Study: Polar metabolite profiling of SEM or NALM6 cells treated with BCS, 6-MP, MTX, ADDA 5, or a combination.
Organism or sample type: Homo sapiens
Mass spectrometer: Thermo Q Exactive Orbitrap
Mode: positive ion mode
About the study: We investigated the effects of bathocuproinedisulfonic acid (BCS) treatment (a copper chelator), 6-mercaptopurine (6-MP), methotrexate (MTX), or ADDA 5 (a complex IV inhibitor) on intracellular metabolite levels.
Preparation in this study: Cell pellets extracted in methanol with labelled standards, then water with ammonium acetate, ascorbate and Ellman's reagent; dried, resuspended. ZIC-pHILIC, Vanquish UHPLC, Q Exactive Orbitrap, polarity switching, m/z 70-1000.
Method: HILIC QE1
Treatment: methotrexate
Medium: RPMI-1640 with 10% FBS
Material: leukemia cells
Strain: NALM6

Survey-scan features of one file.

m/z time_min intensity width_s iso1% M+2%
258.132 7.65 2.9e5 13 - -
132.085 7.65 1.8e5 15 - -
144.138 7.65 1.7e5 10 - -
322.113 7.65 1.7e5 16 - -
309.128 7.65 1.6e5 14 - -
244.093 7.65 1.5e5 15 - -
270.147 7.65 1.4e5 15 - -
432.143 7.65 1.4e5 13 - -
211.018 7.65 1.3e5 15 - -
87.055 7.65 1.2e5 26 - -
202.108 7.68 5.1e5 29 - -
124.096 7.68 4.5e5 32 - -
189.196 7.68 3.7e5 26 - -
141.999 7.68 3.5e5 21 - -
82.052 7.68 3.4e5 6 - -
358.114 7.68 2.7e5 11 - -
293.086 7.68 2.1e5 29 - -
284.106 7.68 1.9e5 13 - -
415.096 7.68 1.8e5 15 - -
107.060 7.68 1.6e5 42 - -
251.185 7.68 1.3e5 29 - -
386.118 7.68 1.3e5 19 - -
178.108 7.70 7.2e5 37 - -
161.082 7.70 2.3e5 31 - -
581.993 7.70 1.5e5 19 - -
196.119 7.73 7.3e5 29 - -
115.123 7.73 1.4e5 26 - -
249.118 7.73 1.4e5 16 - -
124.100 7.73 1.3e5 18 - -
101.066 7.73 1.3e5 26 - -
428.093 7.73 1.0e5 11 - -
123.091 7.73 8.1e4 21 - -
94.062 7.76 8.0e5 15 - -
166.071 7.76 7.3e5 27 - -
197.103 7.76 2.2e5 37 - -
370.167 7.76 1.8e5 21 - -
223.092 7.76 1.7e5 23 - -
362.083 7.76 1.5e5 16 - -
307.113 7.76 1.4e5 53 - -
228.110 7.76 1.4e5 18 - -
184.180 7.76 1.1e5 27 - -
410.373 7.76 1.1e5 15 - -
322.124 7.76 1.0e5 10 - -
680.478 7.76 1.0e5 15 - -
339.103 7.76 1.0e5 16 - -
348.092 7.76 7.4e4 15 - -
334.124 7.78 3.9e5 19 - -
124.124 7.78 3.7e5 18 - -
205.191 7.78 2.0e5 77 - -
390.059 7.78 1.8e5 23 - -
403.098 7.78 1.4e5 52 - -
294.115 7.78 1.3e5 34 - -
213.048 7.78 1.2e5 15 - -
316.064 7.78 1.0e5 13 - -
212.103 7.78 9.2e4 16 - -
367.038 7.81 9.0e5 13 16 -
323.094 7.81 5.5e5 19 - -
430.108 7.81 5.4e5 15 - -
124.050 7.81 4.3e5 13 - -
113.034 7.81 3.1e5 26 - -
283.078 7.81 1.5e5 15 - -
383.011 7.81 1.3e5 15 - -
186.095 7.81 1.2e5 45 - -
361.087 7.81 1.2e5 15 - -
459.073 7.81 9.1e4 10 - -
173.055 7.84 4.7e5 15 - -
391.097 7.84 3.2e5 11 - -
195.135 7.84 2.3e5 42 - -
124.731 7.84 1.3e5 8 - -
123.447 7.84 1.2e5 8 - -
272.076 7.84 1.2e5 13 - -
177.087 7.84 1.1e5 13 - -
154.061 7.84 9.6e4 18 - -
344.058 7.84 9.6e4 6 - -
119.045 7.84 9.2e4 10 - -
389.019 7.84 9.1e4 8 - -
323.080 7.84 8.2e4 11 - -
172.141 7.84 7.3e4 15 - -
335.081 7.84 7.2e4 10 - -
386.162 7.86 1.7e5 26 - -
207.097 7.86 1.5e5 29 - -
353.118 7.86 1.2e5 35 - -
167.154 7.86 9.9e4 24 - -
406.097 7.86 9.4e4 29 - -
360.092 7.86 8.3e4 15 - -
180.096 7.86 7.9e4 8 - -
706.009 7.89 4.4e5 10 37 -
419.081 7.89 3.2e5 16 - -
379.086 7.89 1.8e5 8 - -
373.123 7.89 1.0e5 16 - -
198.148 7.89 9.3e4 8 - -
164.066 7.92 1.1e5 13 - -
112.075 7.92 9.8e4 18 - -
138.091 7.92 8.2e4 16 - -
124.123 7.94 3.8e5 21 - -
461.358 7.94 2.4e5 19 - -
125.092 7.94 2.3e5 15 - -
149.083 7.94 2.2e5 16 - -
686.096 7.94 1.4e5 13 - -
135.080 7.94 1.3e5 31 - -
239.148 7.94 1.2e5 26 - -
73.789 7.94 1.1e5 18 - -
213.159 7.94 9.5e4 23 - -
229.199 7.94 8.9e4 15 - -
120.055 7.94 8.8e4 14 - -
452.246 7.94 8.2e4 6 - -
170.117 7.94 6.4e4 10 - -
130.044 7.97 2.4e5 11 - -
73.790 7.97 1.8e5 16 - -
789.129 7.97 1.5e5 11 - -
124.101 7.97 1.5e5 19 - -
124.104 7.97 1.3e5 21 - -
147.091 7.97 1.1e5 31 - -
191.040 7.97 1.1e5 6 - -
84.055 7.97 9.4e4 18 - -
337.135 7.97 8.6e4 10 - -
124.068 7.97 8.2e4 13 - -
85.076 7.97 7.9e4 10 - -
147.081 8.00 8.1e5 16 - -
169.058 8.00 7.0e5 10 - -
169.985 8.00 1.9e5 10 - -
200.183 8.00 1.2e5 45 - -
274.055 8.00 1.2e5 24 - -
136.050 8.03 8.8e4 10 - -
110.027 8.05 7.3e5 16 - -
130.054 8.05 4.7e5 18 - -
167.048 8.05 4.4e5 11 - -
124.051 8.05 3.3e5 10 - -
147.067 8.05 2.6e5 18 - -
183.040 8.05 2.6e5 21 - -
143.048 8.05 1.7e5 13 - -
145.060 8.05 1.6e5 18 - -
222.060 8.05 1.4e5 23 - -
143.056 8.05 1.4e5 10 - -
163.071 8.05 1.2e5 32 - -
80.049 8.05 1.1e5 21 - -
97.039 8.05 1.1e5 18 - -
314.134 8.05 1.1e5 10 - -
121.069 8.05 9.3e4 10 - -
251.036 8.08 6.5e5 10 - -
130.044 8.08 5.8e5 10 - -
148.004 8.08 5.6e5 18 - -
132.054 8.08 5.2e5 19 - -
201.050 8.08 4.4e5 22 - -
108.011 8.08 2.1e5 11 - -
204.086 8.08 1.6e5 22 - -
351.102 8.08 1.4e5 29 - -
130.058 8.08 1.3e5 16 - -
132.056 8.08 1.3e5 14 - -
127.021 8.08 1.3e5 11 - -
117.066 8.08 1.3e5 34 - -
130.010 8.08 1.2e5 16 - -
335.081 8.08 1.2e5 24 - -
96.044 8.08 1.1e5 14 - -
267.083 8.08 1.0e5 24 - -
196.006 8.08 9.6e4 13 - -
336.090 8.13 6.9e5 22 - -
81.045 8.13 5.7e5 5 - -
130.045 8.13 5.2e5 14 - -
219.061 8.13 4.2e5 24 - -
271.044 8.13 2.1e5 10 - -
333.044 8.13 2.0e5 16 - -
130.089 8.13 1.8e5 16 - -
374.040 8.13 1.7e5 18 - -
400.071 8.13 1.6e5 14 - -
362.107 8.13 1.5e5 39 - -
165.113 8.13 1.2e5 35 - -
407.129 8.13 1.2e5 35 - -
319.077 8.13 1.1e5 24 - -
362.156 8.13 1.1e5 24 - -
394.097 8.13 1.1e5 16 - -
378.102 8.13 9.9e4 10 - -
408.113 8.13 9.2e4 10 - -
412.098 8.13 8.7e4 18 - -
294.101 8.13 8.4e4 21 - -
202.071 8.16 7.5e5 24 - -
234.060 8.16 4.3e5 27 - -
243.097 8.16 3.6e5 26 - -
131.047 8.16 3.6e5 18 - -
384.076 8.16 3.0e5 11 - -
146.980 8.16 2.8e5 16 - -
265.102 8.16 2.8e5 19 - -
476.070 8.16 2.1e5 10 - -
366.066 8.16 1.7e5 16 - -
261.108 8.16 1.5e5 27 - -
391.048 8.16 1.3e5 14 - -
338.071 8.16 1.2e5 14 - -
521.993 8.16 1.1e5 10 - -
245.065 8.16 1.0e5 26 - -
219.069 8.16 8.6e4 18 - -
220.081 8.19 7.0e5 22 - -
144.982 8.19 6.6e5 19 - -
130.055 8.19 6.2e5 11 - -
165.087 8.19 6.0e5 13 - -
277.102 8.19 5.1e5 18 - -
463.119 8.19 3.0e5 11 - -
370.097 8.19 2.9e5 18 - -
360.060 8.19 2.9e5 19 - -
129.065 8.19 2.6e5 26 - -
258.060 8.19 2.3e5 19 - -
552.099 8.19 2.1e5 8 - -
416.066 8.19 1.8e5 21 - -
430.064 8.19 1.7e5 14 - -
310.076 8.19 1.6e5 14 - -
288.070 8.19 1.5e5 22 - -
473.119 8.19 1.5e5 10 - -
334.076 8.19 1.4e5 21 - -
233.113 8.19 1.4e5 23 - -
331.113 8.19 1.4e5 14 - -
173.092 8.19 1.4e5 10 - -
350.071 8.19 1.3e5 18 - -
281.061 8.19 1.3e5 18 - -
274.091 8.19 1.3e5 27 - -
244.081 8.19 1.3e5 31 - -
375.103 8.19 1.2e5 14 - -
106.086 8.19 1.2e5 45 - -
415.008 8.19 1.1e5 18 - -
461.206 8.19 1.1e5 11 - -
456.058 8.19 1.1e5 29 - -
332.060 8.19 1.1e5 14 - -
323.080 8.19 1.0e5 21 - -
251.087 8.19 1.0e5 13 - -
317.097 8.19 9.1e4 16 - -
301.102 8.19 8.8e4 11 - -
171.040 8.19 8.3e4 18 - -
419.129 8.19 8.0e4 11 - -
215.055 8.19 7.2e4 18 - -
383.038 8.21 6.4e5 16 14 -
378.083 8.21 3.9e5 19 - -
626.978 8.21 3.1e5 11 - -
375.040 8.21 3.0e5 13 - -
364.123 8.21 2.8e5 22 - -
344.072 8.21 2.6e5 21 - -
396.113 8.21 1.5e5 53 - -
377.029 8.21 1.4e5 11 - -
319.063 8.21 1.3e5 13 - -
335.108 8.21 1.3e5 19 - -
582.988 8.21 1.3e5 18 - -
350.118 8.21 1.1e5 24 - -
354.102 8.21 1.1e5 13 - -
301.114 8.21 1.1e5 8 - -
391.017 8.21 7.5e4 10 - -
209.076 8.24 7.4e5 18 - -
95.013 8.24 2.7e5 27 - -
147.028 8.24 2.5e5 10 - -
190.071 8.24 2.4e5 22 - -
296.051 8.24 1.9e5 13 - -
365.105 8.24 1.4e5 10 - -
332.097 8.24 1.4e5 13 - -
267.118 8.24 1.3e5 50 - -
147.125 8.24 1.3e5 11 - -
235.092 8.24 1.1e5 50 - -
337.030 8.24 1.0e5 11 - -
305.050 8.24 7.0e4 11 - -
129.018 8.27 2.4e5 16 - -
85.076 8.27 1.5e5 8 - -
251.095 8.27 1.4e5 22 - -
181.990 8.27 1.2e5 32 - -
192.050 8.29 8.5e5 18 - -
141.018 8.29 6.3e5 21 - -
194.066 8.29 6.1e5 18 - -
361.182 8.29 5.9e5 21 - -
230.065 8.29 5.8e5 22 - -
215.066 8.29 5.0e5 18 - -
291.082 8.29 4.7e5 21 - -
174.039 8.29 4.4e5 34 - -
381.113 8.29 4.1e5 22 - -
351.043 8.29 4.0e5 10 - -
363.114 8.29 4.0e5 11 - -
248.076 8.29 4.0e5 16 - -
386.092 8.29 3.8e5 18 - -
394.078 8.29 3.6e5 19 - -
483.108 8.29 3.3e5 14 - -
210.060 8.29 3.0e5 19 - -
88.039 8.29 2.9e5 13 - -
389.011 8.29 2.6e5 19 - -
272.087 8.29 2.5e5 19 - -
236.076 8.29 2.4e5 24 - -
164.055 8.29 2.2e5 24 - -
267.060 8.29 2.0e5 14 - -
232.042 8.29 2.0e5 11 - -
216.050 8.29 2.0e5 40 - -
395.027 8.29 1.9e5 13 - -
289.102 8.29 1.8e5 29 - -
352.087 8.29 1.7e5 26 - -
188.055 8.29 1.7e5 13 - -
74.023 8.29 1.6e5 13 - -
314.983 8.29 1.5e5 13 - -
312.003 8.29 1.4e5 11 - -
344.097 8.29 1.3e5 45 - -
208.045 8.29 1.3e5 13 - -
353.071 8.29 1.3e5 18 - -
199.071 8.29 1.3e5 13 - -
517.129 8.29 1.3e5 16 - -
287.087 8.29 1.3e5 24 - -
208.081 8.29 1.3e5 16 - -
312.092 8.29 1.2e5 34 - -
252.071 8.29 1.2e5 10 - -
230.027 8.29 1.2e5 10 - -
359.108 8.29 1.0e5 24 - -
261.071 8.29 1.0e5 16 - -
250.055 8.29 1.0e5 10 - -
348.092 8.29 1.0e5 21 - -
347.108 8.29 9.5e4 8 - -
344.059 8.29 9.5e4 18 - -
393.113 8.29 9.3e4 14 - -
190.034 8.29 9.2e4 6 - -
170.044 8.29 8.8e4 18 - -
187.023 8.29 8.0e4 11 - -
322.113 8.29 7.1e4 10 - -
321.092 8.32 8.3e5 22 - -
116.034 8.32 8.1e5 14 - -
276.071 8.32 5.0e5 27 - -
303.082 8.32 4.3e5 16 - -
227.066 8.32 3.4e5 11 - -
197.055 8.32 3.1e5 14 - -
537.040 8.32 2.5e5 42 - -
308.097 8.32 1.8e5 18 - -
382.042 8.32 1.4e5 16 - -
493.110 8.32 1.2e5 6 - -
349.087 8.32 1.1e5 13 - -
299.087 8.32 9.0e4 16 - -
345.042 8.32 8.5e4 11 - -
272.076 8.32 7.8e4 11 - -
255.059 8.35 9.3e4 11 - -
159.028 8.35 8.8e4 14 - -
124.124 8.37 2.5e5 18 - -
209.055 8.37 1.6e5 11 - -
316.064 8.37 1.5e5 27 - -
72.081 8.37 1.2e5 29 - -
346.113 8.37 9.9e4 26 - -
231.061 8.40 2.3e5 14 - -
294.081 8.43 9.2e5 26 10 -
104.070 8.43 8.0e5 18 - -
290.098 8.43 6.4e5 10 - -
339.103 8.43 5.4e5 24 - -
178.071 8.43 4.4e5 16 - -
221.076 8.43 4.0e5 18 - -
249.071 8.43 2.7e5 18 - -
498.108 8.43 2.7e5 8 - -
393.102 8.43 2.5e5 32 - -
87.044 8.43 2.5e5 10 - -
221.003 8.43 2.2e5 6 - -
361.085 8.43 2.1e5 22 - -
85.028 8.43 2.0e5 22 - -
176.055 8.43 1.9e5 55 - -
285.069 8.43 1.9e5 11 - -
280.102 8.43 1.4e5 21 - -
124.095 8.45 2.3e5 14 - -
377.118 8.45 1.2e5 43 - -
241.081 8.48 9.3e5 11 - -
149.057 8.48 7.8e5 10 - -
257.076 8.48 7.3e5 8 - -
184.006 8.48 4.9e5 13 - -
131.034 8.48 4.9e5 10 - -
338.119 8.48 4.4e5 11 - -
229.081 8.48 3.6e5 8 - -
184.056 8.48 3.4e5 6 - -
391.097 8.48 3.4e5 10 - -
302.097 8.48 3.3e5 24 - -
365.118 8.48 3.1e5 13 - -
172.060 8.48 2.8e5 19 - -
340.087 8.48 2.5e5 16 - -
351.032 8.48 2.5e5 11 - -
547.151 8.48 2.3e5 13 - -
602.025 8.48 2.3e5 10 - -
224.076 8.48 2.0e5 16 - -
232.092 8.48 1.9e5 14 - -
246.108 8.48 1.9e5 26 - -
192.024 8.48 1.9e5 21 - -
320.108 8.48 1.4e5 22 - -
91.724 8.48 1.3e5 47 - -
508.110 8.48 1.2e5 10 - -
157.097 8.48 1.0e5 27 - -
203.113 8.48 1.0e5 16 - -
85.048 8.51 3.5e5 10 - -
148.011 8.51 3.0e5 11 - -
150.076 8.51 1.3e5 26 - -
81.045 8.53 6.5e5 8 - -
124.093 8.53 4.9e5 16 - -
139.073 8.53 2.3e5 11 - -
384.114 8.56 1.2e5 11 - -
182.917 8.61 9.2e4 11 - -
184.098 8.64 1.1e5 29 - -
118.061 8.67 7.4e5 8 - -
222.029 8.67 6.0e5 19 - -
389.120 8.67 5.4e5 16 - -
96.044 8.67 5.0e5 21 - -
110.057 8.67 4.4e5 11 - -
148.055 8.67 4.4e5 11 - -
98.984 8.67 3.8e5 21 - -
198.052 8.67 3.5e5 8 - -
238.044 8.67 3.2e5 11 - -
399.129 8.67 3.1e5 10 - -
86.096 8.67 2.9e5 13 - -
148.070 8.67 2.5e5 6 - -
145.049 8.67 2.1e5 8 - -
115.039 8.67 2.0e5 13 - -
430.108 8.67 2.0e5 21 - -
263.049 8.67 1.9e5 10 - -
